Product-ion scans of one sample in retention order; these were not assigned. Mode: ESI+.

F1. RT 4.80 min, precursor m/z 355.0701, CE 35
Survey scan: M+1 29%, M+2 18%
x=61.010 y=4
x=62.989 y=2
x=73.047 y=100
x=74.046 y=16
x=74.050 y=11
x=75.026 y=3
x=91.057 y=84
x=92.057 y=15
x=92.060 y=11
x=93.037 y=2
x=123.108 y=2
x=179.082 y=2
x=268.977 y=3
x=269.978 y=7
x=282.258 y=2
x=284.776 y=2
x=285.009 y=9
x=285.251 y=2
x=286.009 y=16
x=287.007 y=2
x=339.790 y=2

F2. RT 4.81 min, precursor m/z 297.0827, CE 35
x=61.010 y=6
x=73.047 y=100
x=91.057 y=60
x=98.068 y=7
x=218.966 y=6
x=225.043 y=12
x=256.726 y=5
x=266.999 y=22
x=281.051 y=23
x=283.030 y=22

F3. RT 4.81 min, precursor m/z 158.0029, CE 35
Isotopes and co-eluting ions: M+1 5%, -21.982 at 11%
x=41.038 y=3
x=43.018 y=4
x=46.029 y=2
x=54.947 y=12
x=55.934 y=5
x=57.070 y=2
x=60.986 y=21
x=63.002 y=4
x=67.054 y=3
x=69.070 y=2
x=70.065 y=4
x=70.941 y=8
x=72.937 y=2
x=78.950 y=2
x=78.997 y=100
x=79.948 y=5
x=80.945 y=13
x=88.952 y=2
x=95.085 y=3
x=97.007 y=94
x=98.955 y=6
x=106.992 y=53
x=111.968 y=10
x=114.971 y=3
x=115.970 y=3
x=116.966 y=10
x=125.002 y=21
x=139.982 y=4

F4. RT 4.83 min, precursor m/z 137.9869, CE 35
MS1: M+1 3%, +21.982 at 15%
x=45.982 y=1
x=55.934 y=1
x=56.979 y=1
x=58.978 y=1
x=61.947 y=2
x=67.054 y=2
x=73.025 y=1
x=73.998 y=1
x=78.949 y=100
x=81.070 y=7
x=95.085 y=5
x=96.960 y=19
x=106.057 y=1
x=114.970 y=58
x=137.986 y=11

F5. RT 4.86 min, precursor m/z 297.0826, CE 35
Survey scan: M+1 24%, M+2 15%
x=73.047 y=100
x=84.960 y=8
x=91.057 y=72
x=118.986 y=7
x=158.901 y=8
x=225.043 y=17
x=265.019 y=8
x=266.999 y=27
x=281.051 y=33
x=283.030 y=27

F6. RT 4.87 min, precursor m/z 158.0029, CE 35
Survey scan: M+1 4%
x=41.038 y=2
x=43.018 y=2
x=46.029 y=2
x=54.947 y=11
x=55.054 y=2
x=55.934 y=6
x=57.070 y=2
x=58.065 y=2
x=60.986 y=22
x=63.002 y=4
x=67.054 y=2
x=70.065 y=2
x=70.941 y=6
x=72.937 y=3
x=78.997 y=100
x=79.949 y=3
x=80.945 y=12
x=88.952 y=2
x=95.085 y=2
x=97.007 y=87
x=98.955 y=5
x=106.992 y=51
x=111.968 y=7
x=114.971 y=2
x=115.970 y=2
x=116.966 y=8
x=125.002 y=18
x=139.982 y=4

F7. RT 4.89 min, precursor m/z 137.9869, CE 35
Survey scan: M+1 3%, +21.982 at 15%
x=41.038 y=2
x=42.035 y=1
x=51.997 y=1
x=55.054 y=1
x=55.934 y=2
x=61.947 y=2
x=65.038 y=3
x=67.054 y=2
x=78.949 y=93
x=80.083 y=1
x=81.069 y=6
x=82.073 y=2
x=95.085 y=4
x=96.089 y=1
x=96.960 y=17
x=110.060 y=2
x=114.970 y=100
x=135.917 y=1
x=137.986 y=14

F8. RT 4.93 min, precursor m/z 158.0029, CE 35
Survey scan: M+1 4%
x=41.038 y=2
x=42.034 y=1
x=43.018 y=3
x=46.029 y=1
x=54.947 y=9
x=55.934 y=3
x=57.070 y=2
x=58.065 y=2
x=60.986 y=20
x=63.002 y=5
x=66.057 y=1
x=70.065 y=3
x=70.941 y=6
x=78.950 y=2
x=78.997 y=100
x=79.949 y=3
x=80.945 y=13
x=88.952 y=2
x=97.007 y=88
x=98.955 y=5
x=99.012 y=1
x=106.992 y=55
x=111.968 y=7
x=115.970 y=3
x=116.966 y=10
x=125.002 y=22
x=129.986 y=1
x=139.981 y=4

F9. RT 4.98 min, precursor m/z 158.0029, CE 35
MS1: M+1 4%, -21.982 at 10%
x=41.038 y=1
x=42.034 y=1
x=43.018 y=1
x=54.947 y=3
x=55.934 y=2
x=56.965 y=1
x=58.065 y=2
x=60.986 y=9
x=70.065 y=1
x=70.941 y=4
x=78.997 y=42
x=79.949 y=1
x=80.945 y=6
x=95.085 y=1
x=97.007 y=100
x=106.992 y=22
x=111.968 y=3
x=114.971 y=2
x=115.969 y=2
x=116.966 y=8
x=125.002 y=26
x=129.979 y=1
x=139.982 y=1

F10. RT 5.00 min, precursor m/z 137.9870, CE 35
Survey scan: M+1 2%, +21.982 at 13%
x=55.934 y=2
x=61.947 y=2
x=67.054 y=2
x=73.003 y=1
x=78.949 y=100
x=79.054 y=1
x=81.070 y=4
x=95.085 y=2
x=96.960 y=19
x=110.060 y=2
x=114.970 y=56
x=124.966 y=2
x=129.159 y=1
x=137.986 y=11

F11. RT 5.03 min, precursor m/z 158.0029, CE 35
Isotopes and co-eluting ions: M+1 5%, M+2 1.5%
x=41.038 y=1
x=46.029 y=1
x=54.947 y=3
x=55.934 y=2
x=56.965 y=1
x=58.065 y=1
x=60.986 y=10
x=67.054 y=1
x=69.070 y=1
x=70.065 y=1
x=70.942 y=3
x=78.997 y=44
x=79.949 y=2
x=80.945 y=6
x=88.952 y=1
x=95.085 y=1
x=97.007 y=100
x=98.955 y=1
x=99.011 y=1
x=106.992 y=25
x=111.968 y=3
x=114.971 y=1
x=115.970 y=2
x=116.966 y=7
x=125.002 y=26
x=139.982 y=1

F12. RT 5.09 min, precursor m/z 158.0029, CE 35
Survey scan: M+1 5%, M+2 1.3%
x=41.038 y=1
x=43.018 y=2
x=46.029 y=1
x=54.947 y=2
x=55.934 y=2
x=56.965 y=1
x=60.986 y=9
x=70.065 y=1
x=70.941 y=2
x=72.937 y=1
x=75.935 y=1
x=78.997 y=42
x=79.949 y=1
x=80.945 y=5
x=95.085 y=2
x=97.007 y=100
x=98.955 y=1
x=99.012 y=1
x=106.992 y=22
x=111.968 y=1
x=114.971 y=1
x=116.966 y=7
x=125.002 y=25

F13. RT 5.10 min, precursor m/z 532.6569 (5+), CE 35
x=110.071 y=19
x=181.061 y=15
x=199.071 y=9
x=217.082 y=48
x=245.077 y=38
x=529.055 y=7
x=529.256 y=11
x=529.456 y=11
x=532.657 y=38
x=572.538 y=7
x=572.788 y=9
x=573.039 y=7
x=586.793 y=36
x=587.044 y=43
x=587.294 y=36
x=587.545 y=11
x=604.553 y=73
x=604.803 y=100
x=605.053 y=89
x=605.304 y=34
x=605.554 y=11
x=629.001 y=7
x=629.335 y=9
x=662.384 y=10
x=662.885 y=8
x=691.022 y=9
x=691.357 y=12
x=691.691 y=7

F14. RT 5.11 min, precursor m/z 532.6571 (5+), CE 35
x=110.071 y=16
x=181.061 y=12
x=199.071 y=8
x=217.082 y=40
x=245.077 y=31
x=529.255 y=10
x=529.455 y=7
x=532.657 y=27
x=572.788 y=7
x=586.792 y=23
x=587.043 y=37
x=587.293 y=24
x=587.544 y=14
x=587.795 y=5
x=604.551 y=62
x=604.802 y=100
x=605.052 y=56
x=605.303 y=28
x=605.554 y=17
x=629.001 y=5
x=629.335 y=6
x=662.384 y=9
x=662.884 y=6
x=667.343 y=5
x=667.677 y=6
x=691.021 y=8
x=691.356 y=9
x=809.945 y=6

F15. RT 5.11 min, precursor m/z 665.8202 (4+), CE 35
x=110.071 y=7
x=149.601 y=5
x=149.611 y=9
x=149.621 y=8
x=149.630 y=4
x=181.060 y=3
x=199.071 y=3
x=217.081 y=14
x=245.076 y=10
x=604.551 y=3
x=629.001 y=3
x=665.820 y=100
x=667.344 y=3
x=691.691 y=3
x=734.369 y=3
x=734.700 y=3
x=763.713 y=3
x=782.053 y=6
x=782.387 y=9
x=782.722 y=7
x=800.398 y=3
x=805.733 y=8
x=806.068 y=9
x=806.400 y=6
x=806.740 y=3
x=809.948 y=3
x=810.451 y=5
x=874.974 y=4

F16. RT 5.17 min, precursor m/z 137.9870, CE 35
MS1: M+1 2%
x=41.038 y=1
x=55.934 y=5
x=67.054 y=3
x=78.949 y=100
x=81.070 y=4
x=95.085 y=2
x=96.960 y=20
x=114.970 y=54
x=137.986 y=10

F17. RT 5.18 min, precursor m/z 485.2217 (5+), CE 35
x=110.071 y=33
x=129.102 y=12
x=149.611 y=15
x=149.621 y=12
x=445.206 y=15
x=446.205 y=23
x=478.218 y=17
x=481.618 y=21
x=481.820 y=25
x=482.019 y=25
x=501.905 y=11
x=502.240 y=12
x=544.920 y=11
x=545.254 y=16
x=573.931 y=17
x=574.264 y=21
x=574.598 y=12
x=575.249 y=50
x=576.251 y=16
x=586.934 y=14
x=587.267 y=18
x=592.938 y=88
x=593.272 y=100
x=593.606 y=39
x=593.939 y=11
x=616.616 y=12
x=616.950 y=15
x=756.409 y=12

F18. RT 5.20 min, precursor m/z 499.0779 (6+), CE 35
x=110.071 y=22
x=129.102 y=10
x=446.206 y=18
x=493.408 y=10
x=496.075 y=18
x=496.243 y=20
x=496.410 y=32
x=496.576 y=15
x=550.779 y=10
x=572.537 y=22
x=572.788 y=22
x=573.038 y=16
x=575.249 y=42
x=576.251 y=13
x=582.290 y=13
x=582.540 y=17
x=582.792 y=11
x=586.793 y=100
x=587.043 y=98
x=587.293 y=76
x=587.544 y=28
x=587.795 y=13
x=604.552 y=16
x=604.802 y=22
x=605.053 y=13
x=662.384 y=12
x=691.022 y=11
x=691.356 y=10

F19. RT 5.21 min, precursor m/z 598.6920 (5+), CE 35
x=110.071 y=9
x=129.102 y=9
x=187.071 y=3
x=217.081 y=3
x=316.114 y=2
x=575.249 y=3
x=595.288 y=3
x=595.489 y=4
x=595.687 y=5
x=598.692 y=100
x=629.001 y=2
x=629.335 y=3
x=662.384 y=5
x=662.885 y=3
x=691.021 y=3
x=691.356 y=4
x=691.690 y=3
x=763.047 y=2
x=763.381 y=3
x=782.054 y=6
x=782.388 y=6
x=782.723 y=7
x=805.734 y=3
x=806.067 y=4
x=806.402 y=4
x=809.947 y=5
x=810.449 y=2
x=874.969 y=3

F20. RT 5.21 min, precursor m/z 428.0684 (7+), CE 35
x=110.071 y=82
x=129.102 y=37
x=403.537 y=25
x=446.206 y=53
x=458.231 y=37
x=458.431 y=34
x=458.632 y=25
x=466.033 y=56
x=466.233 y=40
x=466.433 y=39
x=469.635 y=81
x=469.836 y=100
x=470.036 y=78
x=470.236 y=28
x=480.440 y=24
x=484.043 y=38
x=518.518 y=52
x=518.768 y=54
x=519.019 y=23
x=546.276 y=26
x=546.526 y=47
x=546.777 y=27
x=550.779 y=61
x=551.029 y=77
x=551.280 y=48
x=572.536 y=22
x=575.248 y=71
x=587.043 y=37

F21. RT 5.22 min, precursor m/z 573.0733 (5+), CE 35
x=110.071 y=16
x=130.068 y=10
x=175.089 y=23
x=178.288 y=12
x=203.084 y=12
x=217.081 y=15
x=245.076 y=11
x=573.072 y=100
x=587.043 y=12
x=604.551 y=11
x=604.802 y=10
x=628.999 y=9
x=665.568 y=34
x=665.820 y=34
x=666.070 y=29
x=683.327 y=18
x=683.578 y=15
x=683.829 y=25
x=684.079 y=8
x=691.021 y=8
x=691.356 y=8
x=782.053 y=15
x=782.388 y=19
x=782.722 y=15
x=805.732 y=11
x=806.067 y=16
x=806.401 y=11
x=809.946 y=9

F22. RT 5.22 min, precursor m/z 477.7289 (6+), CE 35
x=110.071 y=59
x=175.089 y=20
x=178.288 y=24
x=245.076 y=20
x=318.111 y=24
x=447.153 y=38
x=474.726 y=55
x=474.893 y=70
x=475.060 y=100
x=475.227 y=38
x=477.727 y=56
x=518.518 y=31
x=518.769 y=32
x=519.020 y=21
x=546.528 y=25
x=550.779 y=32
x=551.029 y=21
x=551.279 y=24
x=572.537 y=34
x=572.787 y=37
x=573.038 y=25
x=586.792 y=59
x=587.043 y=66
x=587.293 y=60
x=662.383 y=30
x=691.021 y=20
x=691.356 y=20
x=809.946 y=19

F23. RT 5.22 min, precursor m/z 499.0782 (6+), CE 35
x=110.071 y=23
x=129.102 y=10
x=446.206 y=21
x=469.836 y=13
x=484.243 y=11
x=496.243 y=19
x=496.410 y=28
x=496.576 y=20
x=572.537 y=15
x=572.787 y=16
x=573.039 y=16
x=573.288 y=16
x=575.248 y=38
x=576.252 y=13
x=582.289 y=10
x=582.540 y=18
x=582.791 y=16
x=586.793 y=53
x=587.043 y=100
x=587.294 y=92
x=587.545 y=48
x=587.794 y=12
x=604.552 y=10
x=604.802 y=23
x=605.053 y=13
x=629.335 y=11
x=662.884 y=10
x=691.357 y=11

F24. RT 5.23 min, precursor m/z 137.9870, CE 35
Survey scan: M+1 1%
x=41.038 y=2
x=55.934 y=7
x=61.947 y=2
x=67.054 y=2
x=78.949 y=100
x=81.070 y=5
x=84.116 y=1
x=87.064 y=1
x=95.085 y=3
x=96.960 y=19
x=114.970 y=53
x=137.986 y=10

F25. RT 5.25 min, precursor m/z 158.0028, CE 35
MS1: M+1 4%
x=41.038 y=1
x=42.034 y=1
x=43.018 y=1
x=54.947 y=1
x=55.934 y=2
x=56.965 y=2
x=57.070 y=2
x=58.065 y=1
x=60.986 y=10
x=70.065 y=2
x=70.942 y=2
x=72.937 y=2
x=75.935 y=2
x=78.997 y=45
x=79.948 y=1
x=80.945 y=5
x=95.085 y=1
x=97.007 y=100
x=98.955 y=1
x=106.992 y=25
x=111.968 y=1
x=116.962 y=1
x=116.966 y=6
x=120.023 y=1
x=125.002 y=26
x=139.982 y=1

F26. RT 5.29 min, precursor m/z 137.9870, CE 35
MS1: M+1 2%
x=55.934 y=10
x=61.947 y=3
x=65.038 y=2
x=67.054 y=2
x=78.949 y=100
x=79.054 y=2
x=81.070 y=3
x=95.085 y=3
x=96.960 y=20
x=114.970 y=59
x=131.140 y=1
x=137.986 y=10

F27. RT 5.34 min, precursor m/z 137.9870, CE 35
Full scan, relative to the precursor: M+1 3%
x=44.972 y=1
x=55.934 y=9
x=58.917 y=1
x=65.953 y=1
x=67.054 y=2
x=78.949 y=100
x=81.070 y=4
x=95.085 y=4
x=96.960 y=21
x=114.970 y=56
x=116.002 y=1
x=137.986 y=13

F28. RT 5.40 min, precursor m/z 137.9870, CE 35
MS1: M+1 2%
x=43.018 y=2
x=55.054 y=2
x=55.934 y=11
x=61.947 y=2
x=67.054 y=2
x=78.949 y=100
x=81.070 y=4
x=92.131 y=2
x=95.085 y=3
x=96.960 y=21
x=110.060 y=2
x=114.970 y=58
x=137.986 y=10

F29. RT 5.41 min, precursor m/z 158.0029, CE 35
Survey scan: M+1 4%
x=41.038 y=2
x=42.034 y=2
x=43.018 y=2
x=44.991 y=1
x=54.947 y=2
x=55.934 y=3
x=56.965 y=3
x=58.065 y=3
x=60.986 y=23
x=63.002 y=4
x=67.054 y=2
x=70.065 y=4
x=72.937 y=2
x=75.935 y=4
x=78.997 y=100
x=80.945 y=8
x=95.085 y=4
x=97.007 y=92
x=98.060 y=2
x=98.955 y=3
x=106.992 y=56
x=111.968 y=2
x=112.075 y=2
x=112.112 y=5
x=114.971 y=1
x=116.966 y=6
x=125.002 y=22
x=139.982 y=2

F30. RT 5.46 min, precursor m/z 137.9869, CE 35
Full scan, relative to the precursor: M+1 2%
x=43.018 y=2
x=55.934 y=9
x=61.947 y=1
x=65.038 y=2
x=78.949 y=100
x=81.070 y=4
x=95.086 y=2
x=96.960 y=19
x=114.970 y=52
x=137.986 y=9

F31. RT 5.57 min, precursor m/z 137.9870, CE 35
x=42.034 y=3
x=43.018 y=2
x=55.054 y=2
x=55.934 y=14
x=61.947 y=3
x=65.038 y=2
x=69.966 y=2
x=78.949 y=100
x=81.041 y=2
x=81.070 y=5
x=96.960 y=22
x=110.060 y=3
x=114.970 y=63
x=116.990 y=2
x=137.986 y=11

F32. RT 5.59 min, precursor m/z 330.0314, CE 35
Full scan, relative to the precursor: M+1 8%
x=84.959 y=14
x=93.094 y=11
x=98.984 y=75
x=138.958 y=11
x=139.982 y=15
x=170.826 y=11
x=260.318 y=12
x=262.169 y=12
x=279.020 y=100
x=289.005 y=18
x=307.015 y=23

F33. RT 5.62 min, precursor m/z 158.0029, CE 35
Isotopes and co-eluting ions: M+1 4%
x=41.038 y=1
x=42.034 y=1
x=43.018 y=2
x=55.934 y=2
x=56.965 y=3
x=60.986 y=11
x=70.065 y=2
x=72.937 y=1
x=75.935 y=2
x=78.997 y=45
x=80.945 y=3
x=93.946 y=1
x=97.007 y=100
x=106.992 y=26
x=115.969 y=1
x=116.962 y=1
x=116.966 y=5
x=120.023 y=2
x=125.002 y=26
x=139.982 y=2

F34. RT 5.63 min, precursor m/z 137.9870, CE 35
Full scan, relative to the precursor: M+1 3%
x=55.934 y=20
x=65.038 y=2
x=67.054 y=1
x=77.020 y=2
x=78.949 y=100
x=81.069 y=5
x=95.085 y=3
x=96.960 y=25
x=110.060 y=2
x=114.970 y=63
x=125.944 y=1
x=137.986 y=13

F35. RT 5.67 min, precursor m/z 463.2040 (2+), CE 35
x=84.044 y=18
x=102.054 y=10
x=120.080 y=100
x=121.084 y=7
x=130.049 y=12
x=148.060 y=49
x=149.580 y=5
x=149.589 y=7
x=149.598 y=15
x=149.608 y=26
x=149.618 y=28
x=149.628 y=15
x=149.637 y=7
x=149.646 y=5
x=149.654 y=5
x=178.288 y=7
x=211.119 y=4
x=254.124 y=5
x=263.865 y=4
x=295.128 y=17
x=307.138 y=4
x=443.199 y=12
x=503.242 y=4
x=505.001 y=4
x=603.283 y=6
x=613.269 y=8
x=631.278 y=13
x=778.348 y=6

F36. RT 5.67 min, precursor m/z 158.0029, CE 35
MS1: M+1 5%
x=41.038 y=2
x=43.018 y=2
x=46.029 y=2
x=46.932 y=1
x=55.054 y=1
x=55.934 y=2
x=56.965 y=3
x=57.070 y=1
x=58.065 y=2
x=60.986 y=23
x=63.002 y=4
x=67.054 y=2
x=70.065 y=3
x=72.937 y=2
x=74.937 y=2
x=75.935 y=5
x=78.997 y=100
x=80.945 y=7
x=93.946 y=2
x=95.085 y=2
x=97.007 y=90
x=106.992 y=51
x=116.961 y=2
x=116.966 y=5
x=117.090 y=1
x=125.002 y=23
x=139.982 y=1
x=158.003 y=2

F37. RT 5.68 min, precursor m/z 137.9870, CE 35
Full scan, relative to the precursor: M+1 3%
x=41.058 y=2
x=43.018 y=2
x=47.904 y=2
x=55.934 y=19
x=56.965 y=2
x=67.962 y=2
x=78.949 y=100
x=81.070 y=6
x=82.073 y=2
x=92.049 y=2
x=95.085 y=4
x=96.960 y=24
x=110.060 y=2
x=114.970 y=65
x=132.885 y=2
x=137.986 y=11

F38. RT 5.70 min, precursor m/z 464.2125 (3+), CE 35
x=102.055 y=7
x=120.080 y=100
x=121.084 y=5
x=129.102 y=58
x=136.075 y=5
x=216.134 y=19
x=249.123 y=6
x=254.124 y=8
x=293.140 y=6
x=371.214 y=6
x=380.677 y=17
x=381.180 y=5
x=443.199 y=26
x=444.200 y=5
x=452.205 y=11
x=452.539 y=8
x=484.239 y=18
x=485.242 y=5
x=512.220 y=10
x=530.231 y=13
x=595.270 y=13
x=603.283 y=11
x=613.274 y=35
x=614.278 y=12
x=631.278 y=38
x=632.281 y=12
x=760.349 y=12
x=761.350 y=6

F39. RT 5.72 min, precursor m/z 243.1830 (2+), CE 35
x=58.065 y=2
x=62.060 y=10
x=67.054 y=2
x=79.054 y=1
x=81.070 y=14
x=84.080 y=6
x=85.065 y=1
x=95.085 y=3
x=102.091 y=100
x=103.094 y=4
x=123.116 y=28
x=124.120 y=2
x=126.012 y=1
x=128.107 y=4
x=184.169 y=1
x=243.183 y=58
x=302.196 y=20
x=303.199 y=3
x=424.306 y=1

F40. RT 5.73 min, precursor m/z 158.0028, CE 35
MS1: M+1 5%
x=43.018 y=3
x=55.934 y=2
x=56.965 y=5
x=58.065 y=2
x=60.986 y=24
x=63.002 y=4
x=67.054 y=2
x=70.065 y=3
x=74.937 y=2
x=75.935 y=7
x=78.997 y=100
x=80.945 y=8
x=93.946 y=3
x=95.085 y=2
x=97.007 y=84
x=98.955 y=3
x=106.992 y=52
x=111.968 y=2
x=116.966 y=5
x=125.002 y=29
x=130.065 y=5
x=131.136 y=2

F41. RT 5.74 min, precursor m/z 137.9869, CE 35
x=42.905 y=2
x=47.014 y=2
x=55.934 y=24
x=65.958 y=2
x=78.949 y=100
x=78.983 y=2
x=81.070 y=6
x=92.057 y=2
x=96.960 y=22
x=110.059 y=2
x=114.971 y=67
x=124.966 y=2
x=137.986 y=14

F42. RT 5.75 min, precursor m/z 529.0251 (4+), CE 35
x=106.049 y=91
x=129.102 y=82
x=149.594 y=14
x=149.603 y=24
x=149.614 y=32
x=149.624 y=23
x=187.071 y=15
x=217.081 y=23
x=226.118 y=17
x=243.145 y=13
x=313.187 y=14
x=323.171 y=14
x=453.281 y=17
x=524.521 y=31
x=524.771 y=65
x=525.023 y=29
x=525.270 y=14
x=608.661 y=15
x=619.342 y=16
x=619.843 y=20
x=627.000 y=17
x=627.669 y=15
x=664.343 y=29
x=664.677 y=19
x=670.015 y=88
x=670.349 y=100
x=670.684 y=89
x=671.017 y=14

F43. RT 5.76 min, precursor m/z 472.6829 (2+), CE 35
x=84.044 y=80
x=85.028 y=6
x=87.055 y=12
x=88.039 y=7
x=102.055 y=100
x=129.102 y=6
x=130.050 y=17
x=159.091 y=8
x=169.060 y=10
x=187.071 y=50
x=205.082 y=6
x=214.118 y=6
x=230.077 y=13
x=240.134 y=29
x=241.082 y=8
x=244.092 y=7
x=268.129 y=12
x=298.103 y=5
x=327.093 y=5
x=337.150 y=10
x=354.177 y=5
x=359.119 y=5
x=382.172 y=14
x=426.654 y=6
x=497.198 y=15
x=611.240 y=5
x=740.283 y=20
x=741.286 y=8

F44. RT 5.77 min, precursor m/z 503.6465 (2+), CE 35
x=84.044 y=100
x=102.054 y=89
x=169.060 y=12
x=187.071 y=49
x=240.134 y=27
x=241.081 y=19
x=337.087 y=13
x=337.150 y=13
x=347.083 y=15
x=382.171 y=12
x=401.609 y=17
x=452.133 y=13
x=457.125 y=32
x=457.625 y=18
x=466.130 y=27
x=466.631 y=15
x=468.117 y=14
x=476.629 y=25
x=477.124 y=36
x=477.623 y=18
x=485.635 y=61
x=486.134 y=41
x=494.641 y=71
x=495.141 y=37
x=503.645 y=35
x=607.111 y=12
x=637.147 y=15
x=655.157 y=20

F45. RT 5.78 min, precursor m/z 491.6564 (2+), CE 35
x=84.044 y=5
x=87.055 y=3
x=102.055 y=4
x=149.603 y=3
x=149.614 y=5
x=149.624 y=3
x=159.091 y=4
x=232.084 y=7
x=268.076 y=2
x=289.597 y=2
x=302.587 y=3
x=311.100 y=6
x=325.098 y=10
x=325.594 y=3
x=375.621 y=8
x=376.122 y=4
x=389.619 y=6
x=390.117 y=3
x=398.624 y=3
x=440.143 y=5
x=440.643 y=2
x=454.140 y=6
x=454.637 y=3
x=463.147 y=3
x=463.647 y=2
x=482.650 y=3
x=483.148 y=3
x=491.656 y=100

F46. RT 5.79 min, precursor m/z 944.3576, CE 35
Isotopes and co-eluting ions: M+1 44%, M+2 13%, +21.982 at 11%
x=87.115 y=77
x=199.170 y=79
x=373.975 y=83
x=529.361 y=81
x=555.675 y=96
x=645.764 y=99
x=696.099 y=77
x=857.872 y=90
x=901.788 y=100

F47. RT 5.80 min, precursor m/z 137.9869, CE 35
x=41.038 y=3
x=43.018 y=2
x=55.054 y=2
x=55.934 y=27
x=61.947 y=3
x=67.054 y=2
x=72.914 y=2
x=78.949 y=100
x=81.070 y=8
x=95.085 y=5
x=96.960 y=27
x=110.060 y=2
x=114.971 y=72
x=137.986 y=15

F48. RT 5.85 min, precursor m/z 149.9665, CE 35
x=42.034 y=99
x=45.033 y=62
x=53.038 y=28
x=60.986 y=38
x=62.914 y=25
x=65.001 y=31
x=65.038 y=26
x=66.042 y=43
x=67.994 y=26
x=78.997 y=81
x=90.903 y=41
x=90.947 y=30
x=91.054 y=43
x=97.007 y=69
x=99.003 y=100
x=104.008 y=39
x=108.080 y=34
x=122.019 y=100
x=132.003 y=33

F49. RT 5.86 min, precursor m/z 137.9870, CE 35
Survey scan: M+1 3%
x=46.986 y=2
x=55.934 y=24
x=61.947 y=3
x=65.038 y=2
x=67.054 y=2
x=76.111 y=2
x=78.949 y=100
x=81.070 y=5
x=83.979 y=2
x=92.057 y=2
x=95.085 y=2
x=96.088 y=2
x=96.960 y=27
x=99.856 y=2
x=110.060 y=2
x=114.010 y=2
x=114.970 y=60
x=137.986 y=13

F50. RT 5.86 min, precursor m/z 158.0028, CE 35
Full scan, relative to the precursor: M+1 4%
x=41.038 y=2
x=43.018 y=2
x=46.029 y=1
x=55.054 y=1
x=55.934 y=2
x=56.965 y=4
x=58.065 y=2
x=60.986 y=24
x=63.002 y=4
x=70.065 y=2
x=72.937 y=2
x=75.935 y=6
x=78.997 y=100
x=80.945 y=7
x=84.959 y=1
x=93.946 y=3
x=95.085 y=2
x=97.007 y=89
x=98.955 y=2
x=106.992 y=52
x=112.075 y=2
x=112.112 y=1
x=116.962 y=2
x=116.966 y=3
x=120.023 y=1
x=125.002 y=21
x=130.065 y=2
x=139.982 y=2

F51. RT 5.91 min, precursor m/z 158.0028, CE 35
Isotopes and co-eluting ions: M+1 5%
x=42.034 y=2
x=43.018 y=1
x=55.934 y=2
x=56.965 y=4
x=58.065 y=1
x=60.986 y=10
x=67.054 y=1
x=70.065 y=1
x=74.937 y=1
x=75.935 y=4
x=78.997 y=46
x=80.945 y=3
x=93.946 y=2
x=95.085 y=2
x=97.007 y=100
x=106.992 y=24
x=116.962 y=1
x=116.966 y=3
x=120.023 y=3
x=125.002 y=27
x=139.982 y=2
x=143.073 y=1

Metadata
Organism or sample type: Homo sapiens
Instrument: Thermo Orbitrap Fusion Lumos Tribrid
Time: day 28 after CAR T infusion
Clinical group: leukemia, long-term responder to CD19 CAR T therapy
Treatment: CD19 CAR T cell therapy
Method: reversed-phase positive
Material: bone marrow serum
Sample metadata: outcome: Long-term responders
Study: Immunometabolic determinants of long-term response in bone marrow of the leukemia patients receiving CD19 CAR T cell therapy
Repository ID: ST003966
